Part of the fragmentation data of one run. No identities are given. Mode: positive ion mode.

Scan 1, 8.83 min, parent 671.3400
```
369.247 [4]
370.223 [5]
558.260 [5]
559.218 [2]
613.685 [22]
614.433 [100]
615.266 [37]
```

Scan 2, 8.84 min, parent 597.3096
```
95.064 [30]
110.961 [26]
112.963 [30]
133.087 [100]
171.140 [30]
214.236 [28]
219.176 [42]
231.770 [37]
304.848 [27]
317.224 [30]
318.676 [33]
328.713 [30]
419.984 [31]
426.467 [28]
```

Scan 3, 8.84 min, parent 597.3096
```
387.197 [4]
467.285 [3]
523.225 [2]
537.300 [7]
538.396 [4]
539.360 [6]
561.591 [5]
567.082 [2]
578.557 [7]
579.528 [100]
580.579 [36]
```

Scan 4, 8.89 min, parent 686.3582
```
431.179 [4]
459.366 [8]
477.504 [7]
496.346 [7]
601.192 [6]
625.475 [4]
627.372 [7]
628.330 [10]
641.462 [5]
650.072 [4]
651.360 [6]
667.451 [4]
668.592 [71]
669.550 [100]
```

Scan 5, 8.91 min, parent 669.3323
```
181.027 [18]
189.032 [3]
227.047 [3]
245.094 [8]
283.110 [12]
313.121 [32]
339.173 [3]
353.189 [3]
369.184 [100]
383.199 [3]
501.147 [4]
557.207 [58]
613.271 [91]
669.334 [39]
```

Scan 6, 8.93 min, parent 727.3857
```
627.222 [9]
639.467 [12]
642.352 [9]
653.495 [9]
667.458 [25]
669.303 [100]
671.490 [10]
683.327 [8]
691.564 [11]
692.742 [8]
709.413 [38]
710.362 [46]
718.298 [57]
719.390 [10]
```

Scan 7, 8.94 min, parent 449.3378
```
221.186 [10]
239.068 [10]
291.252 [13]
309.250 [9]
315.268 [9]
361.192 [13]
386.783 [12]
389.321 [29]
391.279 [21]
403.174 [9]
413.405 [18]
417.359 [10]
431.357 [100]
432.287 [15]
```

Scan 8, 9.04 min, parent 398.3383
```
132.062 [25]
309.353 [100]
380.205 [5]
381.358 [3]
```

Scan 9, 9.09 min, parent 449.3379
```
239.252 [9]
361.261 [11]
377.448 [11]
384.776 [9]
389.301 [29]
391.270 [24]
393.176 [11]
403.436 [12]
404.951 [14]
413.222 [21]
414.099 [9]
431.350 [100]
432.297 [19]
440.759 [12]
```

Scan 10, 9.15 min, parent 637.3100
```
133.086 [3]
165.032 [7]
241.063 [4]
297.126 [8]
337.025 [2]
353.189 [99]
354.191 [4]
393.088 [9]
525.170 [21]
525.234 [17]
581.229 [69]
581.294 [100]
582.216 [3]
582.299 [7]
```

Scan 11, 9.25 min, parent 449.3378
```
141.141 [8]
291.228 [8]
319.102 [7]
361.364 [18]
389.281 [22]
391.434 [19]
393.199 [10]
403.328 [8]
406.802 [7]
413.404 [15]
414.506 [8]
431.310 [100]
432.334 [23]
433.141 [11]
```

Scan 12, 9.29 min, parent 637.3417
```
165.031 [15]
229.099 [3]
239.084 [2]
241.063 [8]
297.126 [13]
337.025 [3]
353.189 [100]
393.088 [9]
469.115 [3]
525.165 [13]
525.230 [19]
581.216 [25]
581.291 [76]
637.345 [92]
```

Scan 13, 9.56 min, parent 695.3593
```
92.113 [7]
164.893 [7]
165.938 [8]
182.917 [7]
184.074 [100]
207.761 [7]
276.217 [7]
288.850 [7]
296.992 [8]
430.081 [7]
431.440 [7]
506.870 [7]
659.103 [7]
678.436 [7]
```

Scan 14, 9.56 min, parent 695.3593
```
184.055 [100]
185.062 [16]
351.162 [17]
439.076 [18]
453.355 [16]
493.223 [22]
607.545 [42]
610.455 [16]
632.228 [16]
635.393 [42]
637.208 [65]
651.447 [30]
677.362 [71]
686.525 [26]
```

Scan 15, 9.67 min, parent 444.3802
```
132.159 [3]
311.380 [9]
312.252 [3]
325.392 [4]
341.165 [4]
342.330 [100]
342.990 [3]
384.361 [6]
385.403 [6]
386.288 [4]
409.246 [4]
412.425 [3]
426.303 [18]
427.331 [38]
```

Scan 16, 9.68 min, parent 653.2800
```
329.098 [9]
369.184 [8]
385.160 [4]
409.064 [8]
447.171 [3]
541.159 [37]
597.221 [100]
653.283 [70]
```

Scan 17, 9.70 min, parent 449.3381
```
133.107 [8]
142.173 [9]
291.197 [11]
315.248 [7]
319.163 [7]
361.298 [11]
389.236 [36]
391.172 [17]
393.022 [19]
405.188 [9]
413.305 [16]
418.794 [8]
431.352 [100]
432.406 [16]
```

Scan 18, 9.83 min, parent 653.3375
```
117.010 [3]
147.117 [3]
181.026 [21]
267.151 [3]
353.189 [11]
354.192 [8]
369.184 [100]
391.108 [3]
447.171 [35]
541.161 [7]
596.299 [7]
597.271 [13]
621.311 [7]
653.341 [27]
```

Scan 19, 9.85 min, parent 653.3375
```
369.176 [100]
369.862 [2]
447.178 [28]
596.471 [5]
597.283 [28]
621.332 [3]
```

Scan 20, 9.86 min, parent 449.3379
```
141.172 [9]
239.192 [10]
290.272 [9]
291.123 [8]
387.325 [7]
389.314 [37]
390.780 [16]
391.669 [9]
393.114 [16]
403.323 [8]
405.292 [7]
413.337 [15]
431.307 [100]
432.314 [19]
```

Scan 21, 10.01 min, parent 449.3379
```
97.057 [2]
98.128 [1]
133.086 [7]
177.884 [2]
305.363 [2]
373.329 [2]
382.800 [2]
390.238 [2]
438.745 [2]
449.335 [100]
```

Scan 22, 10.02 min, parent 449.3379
```
132.999 [15]
239.135 [53]
290.055 [12]
291.164 [21]
299.268 [19]
343.399 [13]
389.228 [19]
390.157 [10]
391.333 [22]
393.073 [15]
405.112 [13]
413.314 [14]
431.296 [100]
432.323 [15]
```

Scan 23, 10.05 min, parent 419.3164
```
71.052 [11]
85.083 [22]
99.076 [3]
113.143 [8]
127.073 [70]
141.099 [10]
148.981 [16]
261.055 [14]
275.080 [100]
279.067 [4]
289.106 [10]
293.154 [30]
359.142 [3]
401.313 [8]
```

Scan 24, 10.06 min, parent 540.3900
```
104.107 [39]
105.110 [12]
184.074 [100]
185.077 [36]
186.078 [25]
522.384 [12]
540.393 [25]
```

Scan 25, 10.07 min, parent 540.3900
```
184.090 [14]
185.052 [7]
186.089 [4]
520.430 [3]
521.433 [12]
522.431 [100]
523.490 [14]
```

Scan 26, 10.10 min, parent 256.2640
```
109.147 [1]
116.143 [1]
141.077 [1]
143.112 [1]
151.140 [1]
157.133 [1]
165.199 [1]
179.178 [1]
183.197 [1]
203.164 [10]
221.194 [19]
238.190 [6]
239.196 [22]
256.260 [100]
```

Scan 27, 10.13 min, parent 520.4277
```
186.187 [4]
374.091 [4]
435.135 [8]
443.235 [4]
460.110 [14]
461.365 [74]
462.313 [14]
485.326 [9]
488.267 [6]
492.372 [4]
501.898 [4]
502.524 [38]
503.365 [100]
511.968 [7]
```

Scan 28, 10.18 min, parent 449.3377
```
102.059 [70]
104.053 [73]
119.072 [84]
164.189 [75]
176.959 [71]
184.109 [100]
197.874 [70]
252.787 [79]
257.188 [67]
319.756 [75]
332.089 [83]
343.393 [81]
350.106 [73]
414.269 [70]
```

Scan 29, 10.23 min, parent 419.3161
```
71.078 [7]
85.113 [22]
113.129 [8]
127.070 [62]
141.088 [9]
148.996 [18]
167.128 [2]
261.067 [12]
275.107 [100]
279.224 [3]
289.103 [12]
293.227 [26]
307.189 [3]
401.299 [8]
```

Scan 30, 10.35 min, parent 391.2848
```
113.089 [31]
114.133 [17]
149.025 [100]
150.017 [49]
167.072 [20]
168.043 [9]
261.146 [5]
262.112 [16]
279.127 [50]
280.151 [88]
357.139 [3]
374.439 [4]
375.348 [6]
```

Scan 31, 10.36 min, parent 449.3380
```
141.083 [8]
290.118 [9]
309.230 [10]
361.219 [9]
389.095 [31]
390.419 [13]
391.199 [19]
393.251 [10]
405.389 [12]
413.298 [12]
417.274 [9]
431.388 [71]
432.366 [12]
449.342 [100]
```

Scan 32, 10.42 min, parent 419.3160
```
71.074 [9]
85.073 [22]
113.096 [8]
127.069 [61]
141.093 [9]
149.010 [16]
261.059 [13]
275.079 [100]
289.170 [11]
293.105 [26]
307.222 [3]
362.273 [3]
363.164 [3]
401.258 [6]
```

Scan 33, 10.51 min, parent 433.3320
```
85.093 [59]
99.080 [29]
127.136 [100]
141.093 [98]
149.036 [13]
275.165 [89]
289.079 [85]
293.163 [66]
307.157 [42]
320.999 [8]
373.260 [18]
375.260 [7]
415.213 [30]
416.217 [18]
```

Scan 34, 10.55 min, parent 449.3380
```
141.162 [15]
183.057 [16]
290.204 [17]
309.307 [10]
361.334 [8]
389.078 [27]
390.009 [7]
391.255 [23]
393.244 [9]
405.225 [9]
413.351 [14]
431.340 [100]
432.381 [24]
440.530 [13]
```

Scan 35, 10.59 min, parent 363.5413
```
90.126 [100]
124.880 [34]
131.907 [32]
140.131 [33]
141.089 [30]
149.027 [32]
161.864 [31]
245.031 [35]
245.201 [31]
352.650 [31]
356.242 [31]
```

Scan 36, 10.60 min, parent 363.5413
```
149.144 [22]
165.138 [10]
195.103 [11]
247.180 [45]
264.940 [12]
287.340 [9]
301.331 [15]
303.181 [29]
305.168 [32]
307.015 [33]
317.206 [9]
321.235 [11]
327.216 [17]
347.131 [100]
```

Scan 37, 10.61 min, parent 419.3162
```
127.111 [66]
141.142 [10]
149.042 [23]
261.127 [14]
274.183 [7]
275.148 [100]
279.223 [3]
285.323 [2]
289.154 [12]
293.143 [31]
307.306 [4]
359.042 [2]
401.318 [8]
402.217 [2]
```

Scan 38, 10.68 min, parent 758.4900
```
281.112 [13]
374.185 [31]
503.134 [14]
505.225 [100]
673.317 [12]
697.962 [10]
698.672 [10]
699.638 [13]
700.660 [7]
701.372 [7]
702.466 [9]
722.787 [7]
740.373 [25]
741.551 [37]
```

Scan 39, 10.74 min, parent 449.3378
```
183.063 [22]
291.292 [11]
329.157 [10]
361.187 [13]
375.274 [9]
387.263 [14]
389.308 [41]
390.909 [15]
393.250 [11]
407.234 [9]
416.474 [12]
417.656 [22]
431.347 [100]
432.291 [19]
```

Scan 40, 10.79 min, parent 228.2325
```
101.134 [4]
102.137 [19]
116.133 [7]
158.100 [4]
167.926 [14]
169.165 [12]
170.173 [20]
172.186 [10]
175.200 [33]
182.175 [5]
187.173 [6]
192.204 [7]
210.209 [54]
211.210 [100]
```

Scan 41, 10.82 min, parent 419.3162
```
71.103 [9]
85.108 [22]
127.107 [61]
149.046 [23]
261.124 [11]
275.093 [100]
279.270 [3]
289.133 [9]
293.191 [26]
307.235 [2]
401.353 [7]
```

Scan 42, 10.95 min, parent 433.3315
```
85.102 [55]
99.069 [22]
127.096 [85]
141.103 [100]
149.073 [10]
167.049 [4]
275.086 [79]
289.157 [85]
293.155 [35]
307.188 [33]
321.050 [7]
373.293 [5]
415.249 [15]
416.279 [11]
```

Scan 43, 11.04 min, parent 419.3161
```
98.975 [11]
120.081 [13]
121.084 [2]
149.024 [100]
180.102 [15]
376.453 [35]
377.460 [40]
378.460 [4]
```

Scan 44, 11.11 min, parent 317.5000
```
95.114 [100]
111.128 [79]
112.129 [11]
124.165 [11]
134.951 [9]
149.197 [7]
159.200 [8]
191.240 [13]
206.181 [30]
231.249 [9]
256.308 [7]
261.224 [8]
291.189 [7]
299.144 [55]
```

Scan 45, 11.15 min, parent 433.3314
```
85.120 [56]
99.060 [23]
127.062 [82]
141.123 [90]
149.100 [11]
275.116 [97]
289.072 [100]
293.140 [33]
307.160 [32]
320.795 [6]
373.187 [3]
414.684 [3]
415.433 [11]
416.253 [7]
```

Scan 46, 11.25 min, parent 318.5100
```
134.102 [35]
152.171 [43]
156.839 [50]
240.273 [41]
258.258 [54]
301.181 [100]
```

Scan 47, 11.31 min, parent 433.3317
```
83.068 [3]
85.097 [53]
99.084 [25]
127.106 [81]
141.098 [95]
148.961 [11]
275.159 [84]
289.090 [100]
293.094 [39]
307.181 [31]
320.928 [3]
392.278 [3]
415.305 [11]
416.268 [8]
```

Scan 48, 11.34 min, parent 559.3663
```
241.011 [11]
313.259 [8]
343.015 [9]
397.709 [9]
415.417 [8]
473.940 [13]
499.393 [14]
501.262 [14]
503.315 [23]
515.561 [10]
524.490 [8]
540.461 [26]
541.531 [100]
542.430 [38]
```

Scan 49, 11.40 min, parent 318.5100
```
94.112 [100]
125.084 [51]
145.072 [60]
150.188 [63]
171.166 [24]
208.235 [33]
260.210 [54]
276.182 [54]
301.331 [68]
```

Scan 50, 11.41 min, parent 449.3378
```
141.141 [11]
142.174 [8]
171.122 [6]
290.036 [5]
291.220 [7]
308.318 [6]
309.328 [7]
361.373 [5]
389.194 [19]
390.279 [5]
391.295 [5]
431.296 [45]
432.223 [12]
449.342 [100]
```

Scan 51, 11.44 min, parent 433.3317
```
98.984 [5]
133.128 [39]
134.134 [100]
149.024 [74]
```

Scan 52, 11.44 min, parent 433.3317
```
85.076 [52]
99.074 [22]
127.061 [79]
133.115 [10]
134.076 [26]
141.098 [84]
148.960 [12]
275.035 [96]
289.042 [100]
293.104 [37]
307.209 [29]
321.023 [4]
414.834 [9]
416.367 [4]
```

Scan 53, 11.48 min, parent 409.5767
```
108.126 [6]
109.112 [100]
138.150 [2]
391.470 [15]
```

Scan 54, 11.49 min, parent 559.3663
```
241.045 [2]
429.277 [3]
485.422 [2]
499.117 [4]
501.186 [3]
503.216 [100]
504.200 [4]
523.475 [3]
524.405 [3]
540.748 [5]
541.495 [13]
542.381 [8]
550.409 [4]
```

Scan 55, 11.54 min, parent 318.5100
```
95.083 [100]
111.143 [87]
124.133 [16]
143.121 [39]
163.176 [4]
191.223 [15]
242.140 [4]
250.744 [5]
301.155 [11]
301.825 [5]
315.755 [6]
```

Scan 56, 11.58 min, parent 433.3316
```
98.984 [4]
133.128 [24]
134.134 [76]
149.024 [100]
167.033 [2]
419.818 [2]
433.327 [3]
```

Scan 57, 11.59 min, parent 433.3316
```
99.116 [24]
127.118 [82]
133.172 [8]
134.106 [16]
141.102 [89]
149.026 [13]
167.001 [3]
275.096 [95]
289.107 [100]
293.149 [30]
307.179 [30]
397.313 [3]
414.740 [7]
416.319 [4]
```

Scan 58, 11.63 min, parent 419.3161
```
71.062 [7]
85.117 [19]
99.085 [3]
113.140 [8]
127.119 [61]
141.108 [11]
149.017 [27]
261.104 [10]
275.088 [100]
279.157 [3]
289.263 [9]
293.172 [28]
363.276 [2]
401.289 [7]
```

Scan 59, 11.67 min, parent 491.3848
```
239.239 [16]
270.265 [100]
403.323 [33]
430.755 [16]
431.404 [30]
433.406 [43]
435.204 [25]
447.357 [18]
455.212 [72]
456.253 [33]
472.674 [23]
473.378 [91]
474.304 [43]
483.054 [77]
```

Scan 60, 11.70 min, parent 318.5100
```
99.067 [17]
101.086 [46]
105.100 [19]
128.982 [20]
140.183 [29]
157.137 [86]
169.187 [32]
175.145 [28]
221.758 [16]
259.238 [26]
300.019 [100]
301.245 [55]
```

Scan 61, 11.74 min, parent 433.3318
```
83.110 [2]
85.098 [53]
127.102 [75]
141.109 [89]
148.998 [13]
275.125 [96]
287.313 [2]
289.141 [100]
293.124 [28]
307.175 [29]
397.286 [5]
415.328 [7]
416.309 [5]
```

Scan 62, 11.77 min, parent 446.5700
```
104.102 [12]
128.065 [12]
146.002 [3]
147.104 [100]
429.259 [4]
```

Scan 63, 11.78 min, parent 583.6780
```
451.311 [18]
495.210 [17]
498.445 [24]
499.233 [26]
509.315 [19]
523.401 [57]
524.666 [61]
525.587 [100]
538.604 [20]
539.298 [19]
547.333 [25]
565.235 [59]
565.869 [29]
566.636 [34]
```

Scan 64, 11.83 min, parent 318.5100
```
95.052 [100]
97.024 [12]
104.130 [4]
105.090 [7]
111.145 [63]
126.131 [8]
134.008 [5]
157.199 [4]
158.208 [6]
162.155 [4]
169.163 [17]
268.738 [9]
271.244 [8]
301.293 [13]
```

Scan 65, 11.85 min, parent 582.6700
```
355.378 [18]
497.263 [33]
522.396 [29]
523.527 [37]
524.625 [85]
525.486 [18]
526.235 [18]
538.376 [21]
546.679 [26]
547.522 [35]
563.826 [20]
564.582 [78]
565.387 [100]
566.297 [16]
```

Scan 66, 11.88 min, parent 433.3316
```
85.115 [54]
99.089 [19]
127.117 [75]
141.110 [82]
149.023 [13]
167.029 [3]
275.116 [100]
289.163 [86]
293.163 [28]
307.197 [26]
415.280 [6]
416.322 [5]
```

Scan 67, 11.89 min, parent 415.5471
```
115.085 [100]
```

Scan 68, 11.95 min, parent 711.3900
```
265.133 [4]
385.373 [7]
459.325 [7]
623.574 [8]
626.285 [5]
629.306 [5]
637.438 [4]
651.517 [7]
652.720 [13]
653.376 [100]
667.477 [7]
679.557 [4]
693.421 [10]
703.051 [6]
```

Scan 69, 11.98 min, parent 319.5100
```
81.101 [9]
95.084 [13]
121.059 [5]
123.115 [10]
135.157 [6]
137.112 [8]
151.154 [6]
165.151 [6]
189.222 [5]
219.191 [6]
221.244 [6]
249.214 [7]
263.273 [7]
301.289 [100]
```

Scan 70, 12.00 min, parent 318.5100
```
95.120 [100]
133.889 [55]
145.939 [65]
175.116 [52]
186.011 [53]
203.090 [55]
```

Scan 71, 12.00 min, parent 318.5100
```
81.069 [15]
95.072 [22]
111.153 [6]
121.107 [7]
135.092 [8]
137.120 [10]
151.165 [10]
193.234 [7]
205.195 [8]
221.262 [8]
235.236 [6]
249.274 [7]
263.256 [13]
301.284 [100]
```

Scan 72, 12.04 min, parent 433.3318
```
99.112 [27]
127.108 [83]
141.108 [81]
149.024 [17]
275.098 [96]
279.285 [3]
289.151 [100]
289.815 [3]
293.236 [29]
307.177 [27]
321.016 [5]
377.095 [11]
415.418 [6]
416.393 [4]
```

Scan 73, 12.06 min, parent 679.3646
```
219.242 [6]
277.154 [6]
361.282 [6]
379.199 [6]
437.358 [6]
477.193 [11]
562.659 [6]
563.401 [7]
565.213 [5]
591.288 [9]
597.391 [8]
619.338 [19]
643.076 [9]
662.530 [100]
```

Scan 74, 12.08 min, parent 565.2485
```
215.149 [4]
241.198 [5]
271.201 [11]
279.089 [5]
335.163 [19]
453.114 [6]
509.213 [100]
```

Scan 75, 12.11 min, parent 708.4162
```
227.248 [90]
407.195 [17]
408.379 [24]
536.138 [19]
565.051 [20]
593.174 [17]
612.564 [19]
621.263 [100]
622.286 [39]
650.222 [32]
651.092 [19]
689.463 [18]
690.736 [17]
691.447 [74]
```

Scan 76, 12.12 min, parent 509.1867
```
223.056 [12]
237.073 [3]
238.072 [4]
279.131 [8]
397.097 [4]
453.168 [100]
460.153 [19]
```

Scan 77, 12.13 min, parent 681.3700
```
551.304 [4]
596.247 [7]
605.522 [4]
607.171 [4]
621.263 [47]
622.334 [100]
623.171 [8]
629.020 [8]
637.160 [6]
639.338 [7]
662.757 [6]
663.543 [15]
664.484 [8]
672.995 [21]
```

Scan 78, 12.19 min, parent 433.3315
```
98.984 [4]
147.117 [13]
149.024 [100]
174.148 [2]
175.151 [3]
189.163 [3]
215.145 [2]
223.053 [6]
244.998 [31]
279.114 [4]
321.029 [14]
377.092 [21]
```

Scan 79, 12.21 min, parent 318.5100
```
92.071 [4]
93.119 [4]
106.139 [4]
111.137 [100]
112.129 [4]
127.111 [54]
129.121 [5]
137.113 [12]
140.135 [8]
169.120 [6]
204.195 [5]
283.188 [4]
297.673 [5]
300.934 [41]
```

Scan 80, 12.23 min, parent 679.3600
```
183.028 [10]
345.178 [14]
354.254 [12]
446.142 [13]
463.348 [11]
467.267 [13]
475.333 [15]
529.276 [9]
591.665 [9]
594.299 [10]
619.159 [28]
621.397 [47]
661.531 [86]
662.501 [100]
```

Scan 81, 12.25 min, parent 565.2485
```
215.169 [6]
241.243 [4]
271.204 [12]
279.066 [5]
335.178 [17]
453.091 [6]
509.147 [100]
547.380 [4]
```

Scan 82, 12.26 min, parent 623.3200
```
241.201 [4]
242.188 [5]
243.225 [3]
271.206 [5]
272.250 [8]
273.225 [5]
335.154 [6]
336.154 [9]
337.189 [7]
510.221 [15]
511.200 [26]
566.318 [25]
567.260 [100]
614.925 [3]
```

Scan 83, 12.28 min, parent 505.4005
```
363.403 [5]
405.252 [5]
417.341 [12]
419.492 [7]
421.126 [9]
427.334 [7]
431.328 [7]
445.508 [9]
446.522 [7]
447.234 [13]
461.091 [6]
487.328 [56]
488.208 [35]
496.972 [100]
```

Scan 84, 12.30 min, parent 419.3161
```
71.078 [7]
85.080 [21]
113.077 [7]
127.081 [65]
141.169 [7]
148.997 [26]
261.147 [9]
274.071 [4]
275.129 [100]
289.053 [9]
293.112 [29]
307.173 [3]
359.416 [4]
401.199 [6]
```

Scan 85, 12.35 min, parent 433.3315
```
85.082 [46]
99.068 [17]
127.089 [71]
141.090 [83]
148.993 [18]
275.065 [96]
289.082 [100]
293.119 [26]
307.242 [24]
372.942 [2]
415.300 [5]
416.268 [4]
```

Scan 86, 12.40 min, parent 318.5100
```
99.048 [17]
157.059 [39]
164.194 [8]
169.194 [37]
181.220 [9]
233.084 [15]
237.208 [8]
243.051 [28]
253.252 [10]
257.271 [18]
258.127 [31]
259.875 [26]
283.191 [8]
301.145 [100]
```

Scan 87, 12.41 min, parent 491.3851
```
109.101 [37]
133.086 [47]
152.817 [35]
164.921 [73]
252.885 [25]
270.242 [100]
348.404 [29]
371.165 [54]
```

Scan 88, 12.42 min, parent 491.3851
```
239.224 [8]
270.234 [53]
341.407 [7]
371.143 [10]
431.300 [15]
432.118 [9]
433.287 [12]
455.232 [8]
456.406 [8]
473.215 [60]
474.242 [20]
482.834 [27]
483.500 [14]
491.378 [100]
```

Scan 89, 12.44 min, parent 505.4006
```
162.057 [11]
283.089 [6]
420.471 [7]
442.157 [6]
445.052 [10]
446.347 [12]
447.332 [17]
461.307 [5]
473.500 [5]
487.444 [28]
488.401 [17]
496.044 [9]
497.059 [96]
505.406 [100]
```

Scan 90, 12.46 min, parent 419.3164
```
127.126 [62]
149.037 [26]
261.144 [11]
275.112 [100]
279.295 [3]
289.178 [10]
293.190 [26]
307.310 [3]
363.229 [3]
401.364 [6]
```

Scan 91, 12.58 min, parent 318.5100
```
94.124 [14]
108.146 [29]
118.120 [20]
120.144 [11]
134.117 [11]
143.180 [38]
157.154 [25]
182.226 [13]
204.209 [16]
220.222 [11]
240.175 [12]
258.277 [18]
300.274 [42]
301.219 [100]
```

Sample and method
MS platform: LTQ Velos ETD
This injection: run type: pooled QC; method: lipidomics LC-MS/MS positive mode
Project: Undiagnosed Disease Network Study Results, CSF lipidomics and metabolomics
